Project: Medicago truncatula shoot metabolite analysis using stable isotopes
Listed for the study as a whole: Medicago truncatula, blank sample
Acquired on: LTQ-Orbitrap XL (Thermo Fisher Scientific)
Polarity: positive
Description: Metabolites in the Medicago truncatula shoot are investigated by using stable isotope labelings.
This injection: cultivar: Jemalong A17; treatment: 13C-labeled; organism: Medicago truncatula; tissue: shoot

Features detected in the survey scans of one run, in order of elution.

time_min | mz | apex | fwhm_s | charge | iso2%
36.18 | 123.968 | 5.0e5 | 12 | - | -
36.18 | 123.857 | 4.8e5 | 16 | - | -
36.18 | 1106.684 | 4.7e5 | 16 | - | -
36.18 | 1075.580 | 4.7e5 | 16 | 1 | 25
36.18 | 124.080 | 4.7e5 | 16 | 3 | -
36.18 | 123.745 | 4.2e5 | 9 | - | -
36.18 | 123.634 | 3.3e5 | 14 | - | -
36.18 | 1105.680 | 3.1e5 | 14 | - | -
36.18 | 124.303 | 2.6e5 | 14 | - | -
36.18 | 1074.576 | 2.6e5 | 16 | - | -
36.18 | 123.523 | 2.4e5 | 14 | - | -
36.18 | 596.844 | 2.3e5 | 29 | - | -
36.18 | 1104.677 | 2.0e5 | 16 | - | -
36.18 | 596.342 | 1.8e5 | 26 | - | -
36.18 | 123.411 | 1.6e5 | 14 | - | -
36.18 | 1103.673 | 1.4e5 | 16 | - | -
36.18 | 963.635 | 1.3e5 | 12 | 1 | 81
36.22 | 1135.689 | 3.0e5 | 19 | 1 | 72
36.22 | 597.346 | 2.8e5 | 29 | 2 | -
36.22 | 595.841 | 1.3e5 | 31 | - | -
36.22 | 255.159 | 1.3e5 | 14 | - | -
36.41 | 125.986 | 1.8e5 | 268 | - | -
36.45 | 748.477 | 2.3e5 | 84 | 1 | -
36.76 | 318.360 | 2.4e5 | 11 | - | -
36.76 | 317.356 | 1.9e5 | 11 | - | -
36.76 | 319.363 | 1.6e5 | 11 | 1 | -
36.76 | 316.353 | 1.2e5 | 11 | - | -
36.90 | 266.233 | 4.7e5 | 17 | 1 | -
36.90 | 722.496 | 1.5e5 | 9 | - | -
36.93 | 723.500 | 1.4e5 | 10 | - | -
36.98 | 105.070 | 2.6e5 | 6 | 1 | -
37.00 | 233.581 | 5.1e5 | 11 | 2 | -
37.00 | 165.076 | 3.8e5 | 11 | 1 | -
37.00 | 285.134 | 3.2e5 | 11 | 1 | -
37.00 | 489.228 | 2.6e5 | 7 | 1 | -
37.00 | 267.123 | 2.2e5 | 11 | 1 | -
37.00 | 369.170 | 2.0e5 | 9 | 1 | -
37.00 | 811.311 | 2.0e5 | 11 | 1 | 11
37.00 | 406.154 | 1.8e5 | 9 | 2 | -
37.00 | 242.586 | 1.3e5 | 11 | 2 | -
37.03 | 425.137 | 2.3e5 | 14 | 1 | 7
37.03 | 281.102 | 1.8e5 | 11 | 1 | -
37.03 | 460.270 | 1.3e5 | 14 | 1 | -
37.03 | 471.134 | 1.3e5 | 11 | 1 | -
37.34 | 650.440 | 2.9e5 | 98 | 1 | -
37.34 | 102.034 | 2.8e5 | 314 | - | -
37.49 | 549.080 | 1.4e5 | 12 | - | -
37.53 | 1200.711 | 6.0e5 | 16 | - | -
37.53 | 1199.708 | 4.3e5 | 14 | - | -
37.53 | 1198.704 | 2.6e5 | 14 | - | -
37.53 | 1197.701 | 2.1e5 | 12 | - | -
37.79 | 432.239 | 2.1e5 | 13 | 1 | -
37.79 | 387.181 | 2.0e5 | 13 | 1 | -
38.05 | 963.636 | 3.8e5 | 13 | - | -
38.05 | 960.626 | 1.4e5 | 13 | - | -
38.09 | 964.639 | 4.3e5 | 13 | - | -
38.09 | 965.642 | 4.2e5 | 13 | 1 | 56
38.09 | 962.633 | 3.4e5 | 13 | - | -
38.09 | 961.629 | 2.1e5 | 13 | - | -
38.27 | 494.339 | 3.3e5 | 11 | - | -
38.27 | 330.337 | 2.9e5 | 9 | 1 | -
38.27 | 498.352 | 1.8e5 | 11 | 1 | -
38.31 | 496.345 | 4.1e5 | 11 | - | -
38.31 | 495.342 | 3.9e5 | 11 | - | -
38.31 | 497.349 | 3.2e5 | 11 | - | -
38.31 | 493.335 | 1.9e5 | 11 | - | -
38.59 | 346.332 | 1.3e5 | 11 | 1 | -
38.63 | 348.721 | 1.3e5 | 132 | 2 | -
38.88 | 348.220 | 2.6e5 | 158 | - | -
38.96 | 496.345 | 2.3e5 | 13 | - | -
38.96 | 495.342 | 2.1e5 | 13 | - | -
38.96 | 497.349 | 2.0e5 | 13 | 1 | 12
38.96 | 494.339 | 1.6e5 | 13 | - | -
39.84 | 199.181 | 1.4e5 | 15 | 1 | -
40.46 | 636.425 | 5.9e5 | 60 | 1 | 6
40.60 | 634.528 | 1.5e5 | 14 | - | -
40.60 | 633.525 | 1.5e5 | 14 | - | -
40.60 | 632.521 | 1.4e5 | 14 | - | -
40.60 | 631.518 | 1.2e5 | 12 | - | -
40.67 | 343.267 | 3.2e5 | 97 | 1 | 5
40.73 | 540.399 | 4.3e5 | 14 | - | -
40.73 | 539.396 | 4.1e5 | 14 | - | -
40.73 | 541.402 | 4.0e5 | 14 | - | -
40.73 | 538.392 | 3.6e5 | 14 | - | -
40.73 | 537.389 | 3.3e5 | 14 | - | -
40.73 | 542.406 | 2.9e5 | 14 | 1 | 11
40.73 | 536.386 | 2.9e5 | 14 | - | -
40.73 | 535.382 | 2.2e5 | 14 | - | -
40.73 | 534.379 | 1.6e5 | 14 | - | -
40.80 | 497.358 | 6.6e5 | 12 | - | -
40.80 | 499.364 | 6.5e5 | 12 | - | -
40.80 | 496.354 | 4.5e5 | 12 | - | -
40.80 | 500.368 | 4.0e5 | 12 | 1 | -
40.80 | 495.351 | 2.6e5 | 12 | - | -
41.20 | 102.034 | 2.3e5 | 206 | - | -
41.24 | 521.393 | 2.3e5 | 12 | - | -
41.24 | 520.389 | 2.3e5 | 12 | - | -
41.24 | 555.426 | 1.9e5 | 12 | - | -
41.24 | 519.386 | 1.8e5 | 12 | - | -
41.24 | 556.430 | 1.8e5 | 12 | - | -
41.24 | 522.396 | 1.6e5 | 12 | 1 | 11
41.24 | 554.423 | 1.6e5 | 12 | - | -
41.24 | 557.433 | 1.2e5 | 12 | 1 | -
41.49 | 314.342 | 2.0e5 | 10 | 1 | -
41.56 | 500.368 | 2.0e5 | 13 | 1 | -
41.59 | 498.361 | 4.2e5 | 13 | - | -
41.59 | 499.364 | 3.6e5 | 13 | - | -
41.59 | 497.358 | 3.5e5 | 13 | - | -
41.59 | 440.411 | 2.9e5 | 9 | 1 | -
41.59 | 496.354 | 2.6e5 | 13 | - | -
41.59 | 524.372 | 1.8e5 | 46 | 1 | -
41.59 | 495.351 | 1.4e5 | 13 | - | -
41.62 | 535.382 | 1.7e5 | 15 | - | -
41.62 | 534.379 | 1.3e5 | 15 | - | -
41.65 | 540.399 | 3.5e5 | 15 | - | -
41.65 | 541.403 | 3.3e5 | 15 | - | -
41.65 | 539.396 | 3.3e5 | 15 | - | -
41.65 | 538.392 | 2.8e5 | 15 | - | -
41.65 | 537.389 | 2.6e5 | 15 | - | -
41.65 | 542.406 | 2.5e5 | 15 | 1 | 11
41.65 | 536.386 | 2.1e5 | 15 | - | -
41.78 | 326.379 | 5.0e5 | 10 | 1 | -
42.20 | 170.097 | 5.9e5 | 11 | 1 | -
42.26 | 222.179 | 4.2e5 | 12 | - | -
42.26 | 223.182 | 3.9e5 | 12 | - | -
42.26 | 221.176 | 2.7e5 | 12 | - | -
42.26 | 213.149 | 2.3e5 | 14 | 1 | 15
42.26 | 224.186 | 2.1e5 | 14 | - | -
42.26 | 220.172 | 1.6e5 | 12 | - | -
42.43 | 381.244 | 1.2e5 | 227 | 1 | -
42.46 | 617.530 | 3.1e5 | 13 | - | -
42.46 | 618.533 | 2.8e5 | 13 | - | -
42.46 | 616.527 | 2.8e5 | 13 | - | -
42.46 | 615.523 | 2.5e5 | 13 | - | -
42.46 | 341.251 | 2.4e5 | 328 | 1 | -
42.46 | 619.537 | 2.1e5 | 13 | - | -
42.46 | 614.520 | 1.8e5 | 13 | - | -
42.46 | 540.427 | 1.6e5 | 10 | 1 | -
42.46 | 620.540 | 1.4e5 | 13 | 1 | 17
42.49 | 399.264 | 1.3e5 | 361 | 2 | -
42.71 | 398.763 | 2.7e5 | 426 | - | -
43.25 | 281.157 | 1.6e5 | 11 | 1 | -
43.75 | 934.648 | 1.6e5 | 176 | - | -
43.84 | 575.505 | 2.8e5 | 510 | - | -
43.90 | 796.595 | 1.6e5 | 193 | - | -
44.19 | 473.358 | 6.3e5 | 15 | - | -
44.19 | 471.351 | 6.1e5 | 15 | - | -
44.19 | 470.347 | 4.3e5 | 15 | - | -
44.19 | 474.361 | 3.9e5 | 15 | 1 | -
44.19 | 469.344 | 2.7e5 | 15 | - | -
44.19 | 468.341 | 1.8e5 | 15 | - | -
44.19 | 617.515 | 1.5e5 | 182 | 1 | -
44.25 | 440.359 | 1.2e5 | 21 | 1 | -
44.37 | 200.201 | 3.1e5 | 13 | 1 | -
44.43 | 468.442 | 5.0e5 | 9 | 1 | 4
44.71 | 543.418 | 4.1e5 | 20 | - | -
44.71 | 542.415 | 4.0e5 | 20 | - | -
44.71 | 541.411 | 3.7e5 | 18 | - | -
44.71 | 544.421 | 3.1e5 | 20 | 1 | 10
44.71 | 539.405 | 2.6e5 | 18 | - | -
44.71 | 538.401 | 2.0e5 | 18 | - | -
44.71 | 537.398 | 1.3e5 | 20 | - | -
44.74 | 835.535 | 3.6e5 | 554 | 1 | -
44.74 | 540.408 | 3.0e5 | 20 | - | -
44.74 | 756.555 | 2.4e5 | 491 | - | -
45.01 | 852.562 | 1.6e5 | 598 | - | -
45.01 | 790.561 | 1.3e5 | 525 | - | -
45.04 | 576.508 | 1.2e5 | 474 | - | -
45.13 | 577.520 | 2.3e5 | 450 | 1 | -
45.13 | 599.505 | 1.4e5 | 525 | - | -
45.38 | 568.458 | 3.4e5 | 11 | 1 | 5
45.49 | 723.519 | 1.6e5 | 488 | - | -
45.49 | 761.580 | 1.3e5 | 472 | - | -
45.52 | 551.505 | 2.9e5 | 535 | - | -
45.52 | 749.535 | 1.5e5 | 485 | - | -
45.52 | 484.385 | 1.3e5 | 12 | 1 | -
45.72 | 711.498 | 1.7e5 | 534 | - | -
45.72 | 674.485 | 1.2e5 | 429 | - | -
45.99 | 734.580 | 2.4e5 | 54 | - | -
46.02 | 787.497 | 4.0e5 | 34 | 1 | -
46.13 | 498.401 | 1.7e5 | 21 | 1 | -
46.23 | 340.349 | 1.6e5 | 67 | - | -
46.23 | 784.572 | 1.4e5 | 465 | - | -
46.34 | 543.418 | 2.2e5 | 27 | - | -
46.37 | 539.405 | 1.3e5 | 28 | - | -
46.39 | 542.415 | 2.3e5 | 28 | - | -
46.39 | 541.411 | 1.9e5 | 27 | - | -
46.42 | 540.408 | 1.8e5 | 27 | - | -
46.42 | 544.422 | 1.7e5 | 27 | 1 | 14
46.48 | 736.535 | 1.6e5 | 53 | 1 | 12
46.62 | 751.295 | 1.3e5 | 11 | 1 | -
46.71 | 784.588 | 6.0e5 | 520 | 1 | -
46.71 | 697.482 | 4.8e5 | 456 | 1 | -
46.83 | 740.545 | 1.3e5 | 524 | - | -
46.97 | 780.553 | 2.5e5 | 499 | 1 | -
46.97 | 766.561 | 1.2e5 | 423 | - | -
47.06 | 673.482 | 2.9e5 | 462 | - | -
47.20 | 768.565 | 1.5e5 | 71 | - | -
47.44 | 279.160 | 2.4e5 | 13 | 1 | -
47.53 | 714.508 | 2.0e5 | 397 | - | -
47.53 | 958.648 | 1.3e5 | 61 | 1 | -
47.74 | 327.272 | 3.3e5 | 545 | - | -
47.89 | 556.443 | 1.3e5 | 24 | 1 | -
47.95 | 751.295 | 1.5e5 | 11 | 1 | -
48.40 | 514.245 | 2.5e5 | 10 | 1 | -
48.40 | 519.200 | 2.4e5 | 12 | 1 | -
48.40 | 542.276 | 1.7e5 | 10 | 1 | -
48.56 | 776.538 | 4.3e5 | 76 | - | -
48.56 | 646.287 | 1.5e5 | 12 | 1 | -
48.56 | 651.242 | 1.3e5 | 12 | 1 | -
49.09 | 335.259 | 2.4e5 | 65 | - | -
49.13 | 313.274 | 2.5e5 | 63 | 1 | -
49.13 | 915.606 | 2.3e5 | 53 | 1 | -
49.13 | 735.542 | 1.5e5 | 61 | 1 | -
49.16 | 573.489 | 2.4e5 | 65 | - | -
49.23 | 934.639 | 5.0e5 | 55 | - | -
49.23 | 593.506 | 2.3e5 | 59 | 1 | -
49.36 | 103.626 | 1.7e5 | 55 | - | -
49.43 | 489.228 | 5.2e5 | 10 | 1 | -
49.47 | 506.255 | 6.7e5 | 10 | 1 | 5
49.54 | 796.595 | 4.2e5 | 65 | 1 | 14
49.54 | 614.485 | 1.3e5 | 21 | - | -
49.57 | 618.518 | 1.9e5 | 50 | 1 | -
49.61 | 801.551 | 2.1e5 | 81 | 1 | -
49.75 | 617.514 | 3.8e5 | 71 | - | -
49.75 | 963.603 | 1.6e5 | 39 | 1 | -
49.75 | 863.605 | 1.3e5 | 10 | 1 | 80
49.75 | 862.601 | 1.3e5 | 10 | - | -
49.78 | 958.648 | 3.2e5 | 41 | 1 | 16
49.78 | 532.356 | 1.3e5 | 45 | - | -
49.85 | 646.287 | 2.3e5 | 12 | 1 | -
49.85 | 651.243 | 1.5e5 | 12 | 1 | -
50.09 | 702.215 | 2.8e5 | 27 | 1 | 34
50.09 | 822.610 | 2.0e5 | 36 | 1 | 13
50.09 | 815.508 | 1.4e5 | 46 | 1 | 13
50.18 | 597.489 | 1.5e5 | 40 | - | -
50.21 | 777.551 | 4.0e5 | 95 | - | -
50.21 | 759.542 | 1.9e5 | 42 | 1 | 15
50.30 | 796.585 | 6.0e5 | 40 | - | -
50.42 | 486.523 | 1.5e5 | 31 | - | -
50.42 | 488.530 | 1.4e5 | 31 | - | -
50.45 | 537.536 | 2.3e5 | 151 | - | -
50.45 | 487.526 | 1.5e5 | 29 | - | -
50.62 | 559.518 | 1.3e5 | 99 | - | -
50.88 | 714.508 | 2.4e5 | 121 | 1 | 10
50.88 | 728.524 | 1.8e5 | 140 | 1 | -
50.88 | 690.508 | 1.6e5 | 119 | - | -
51.06 | 772.595 | 4.6e5 | 49 | 1 | 19
51.06 | 672.527 | 1.3e5 | 27 | 1 | -
51.10 | 778.553 | 2.2e5 | 45 | 1 | -
51.22 | 708.513 | 5.4e5 | 96 | 1 | 10
51.22 | 680.481 | 5.0e5 | 92 | 1 | -
51.22 | 685.437 | 2.1e5 | 85 | - | -
51.25 | 663.455 | 3.2e5 | 85 | 1 | -
51.33 | 763.519 | 1.5e5 | 103 | 1 | -
51.36 | 798.610 | 1.9e5 | 54 | - | -
51.44 | 803.566 | 1.3e5 | 52 | 1 | -
51.48 | 427.246 | 2.3e5 | 13 | 1 | -
51.48 | 450.322 | 1.7e5 | 13 | 1 | -
51.48 | 422.291 | 1.2e5 | 16 | 1 | -
51.62 | 263.237 | 2.1e5 | 13 | 1 | -
51.70 | 119.146 | 1.2e5 | 130 | - | -
51.73 | 1102.339 | 2.2e5 | 130 | - | -
51.88 | 1100.341 | 2.8e5 | 129 | 1 | -
51.92 | 1103.339 | 1.5e5 | 129 | 1 | 27
52.03 | 1076.306 | 5.0e5 | 128 | 1 | 19
52.03 | 336.327 | 1.8e5 | 14 | 1 | -
52.03 | 865.363 | 1.6e5 | 14 | 1 | 14
52.07 | 867.636 | 3.3e5 | 18 | - | -
52.07 | 868.639 | 3.2e5 | 21 | 1 | 52
52.07 | 866.633 | 2.7e5 | 18 | - | -
52.07 | 865.630 | 2.1e5 | 18 | - | -
52.07 | 862.681 | 2.0e5 | 18 | - | -
52.07 | 863.684 | 1.9e5 | 23 | 1 | 64
52.07 | 366.374 | 1.8e5 | 36 | 1 | -
52.07 | 861.677 | 1.7e5 | 18 | - | -
52.07 | 864.626 | 1.7e5 | 18 | - | -
52.07 | 860.674 | 1.4e5 | 18 | - | -
52.07 | 1079.263 | 1.3e5 | 106 | 1 | -
52.15 | 885.332 | 2.4e5 | 16 | 1 | 15
52.15 | 629.476 | 2.0e5 | 35 | 1 | -
52.15 | 1077.265 | 1.7e5 | 102 | - | -
52.19 | 280.264 | 1.5e5 | 19 | 1 | -
52.27 | 427.246 | 2.2e5 | 14 | 1 | -
52.27 | 738.550 | 1.9e5 | 30 | 1 | -
52.27 | 450.322 | 1.4e5 | 14 | 1 | -
52.30 | 1078.266 | 1.6e5 | 102 | - | -
52.42 | 730.569 | 1.7e5 | 23 | 1 | 10
52.50 | 718.424 | 1.5e5 | 116 | - | -
52.50 | 820.595 | 1.3e5 | 25 | 1 | -
52.73 | 554.177 | 6.3e5 | 11 | 1 | 20
52.73 | 619.531 | 3.6e5 | 40 | - | -
52.73 | 371.102 | 2.6e5 | 14 | 1 | 16
52.84 | 620.534 | 1.5e5 | 38 | 1 | -
53.13 | 885.332 | 1.5e5 | 14 | 1 | 17
53.21 | 784.559 | 1.9e5 | 28 | 1 | 12
53.25 | 789.514 | 1.4e5 | 28 | 1 | -
53.37 | 773.519 | 1.6e5 | 22 | 1 | 10
53.37 | 768.563 | 1.2e5 | 26 | 1 | 14
53.41 | 634.528 | 1.2e5 | 17 | - | -
53.77 | 429.374 | 4.1e5 | 40 | - | -
53.81 | 787.535 | 1.9e5 | 26 | 1 | 12
53.85 | 788.611 | 1.6e5 | 26 | 1 | 8
53.85 | 782.581 | 1.5e5 | 24 | 1 | -
53.89 | 430.377 | 1.2e5 | 38 | 1 | -
54.12 | 570.510 | 6.8e5 | 30 | 1 | 6
54.16 | 635.531 | 1.5e5 | 32 | 1 | 26
54.20 | 632.521 | 2.0e5 | 32 | - | -
54.20 | 633.524 | 2.0e5 | 32 | - | -
54.20 | 634.528 | 1.8e5 | 32 | - | -
54.20 | 631.518 | 1.6e5 | 35 | - | -
54.20 | 630.514 | 1.3e5 | 32 | - | -
54.27 | 797.519 | 2.9e5 | 23 | 1 | 14
54.27 | 792.563 | 2.8e5 | 23 | 1 | -
54.31 | 852.645 | 2.1e5 | 19 | 1 | 58
54.31 | 851.642 | 2.1e5 | 21 | - | -
54.31 | 850.638 | 2.0e5 | 19 | - | -
54.31 | 849.635 | 1.7e5 | 19 | - | -
54.31 | 848.632 | 1.2e5 | 21 | - | -
54.60 | 627.461 | 1.3e5 | 29 | 1 | 9
54.80 | 256.264 | 2.4e5 | 17 | 1 | -
55.08 | 849.626 | 2.7e5 | 26 | - | -
55.08 | 850.629 | 2.5e5 | 28 | 1 | 60
55.08 | 848.622 | 2.3e5 | 28 | - | -
55.08 | 847.619 | 1.9e5 | 26 | - | -
55.08 | 846.616 | 1.3e5 | 28 | - | -
55.08 | 844.670 | 1.2e5 | 28 | - | -
55.19 | 998.291 | 1.3e5 | 57 | 1 | -
55.30 | 846.653 | 1.7e5 | 28 | 1 | 14
55.40 | 645.471 | 1.2e5 | 27 | - | -
55.51 | 951.603 | 5.5e5 | 31 | 1 | 15
55.55 | 946.648 | 5.8e5 | 31 | 1 | 14
55.90 | 850.253 | 3.2e5 | 30 | 1 | 46
55.97 | 776.234 | 4.4e5 | 20 | 1 | 37
56.36 | 784.595 | 2.1e5 | 34 | 1 | -
56.40 | 789.550 | 2.3e5 | 34 | 1 | 12
56.40 | 460.416 | 1.2e5 | 29 | 1 | -
56.93 | 247.167 | 4.7e5 | 9 | - | -
56.93 | 1170.790 | 1.9e5 | 9 | 1 | -
56.93 | 1167.780 | 1.9e5 | 9 | 1 | -
56.93 | 780.553 | 1.3e5 | 9 | - | -
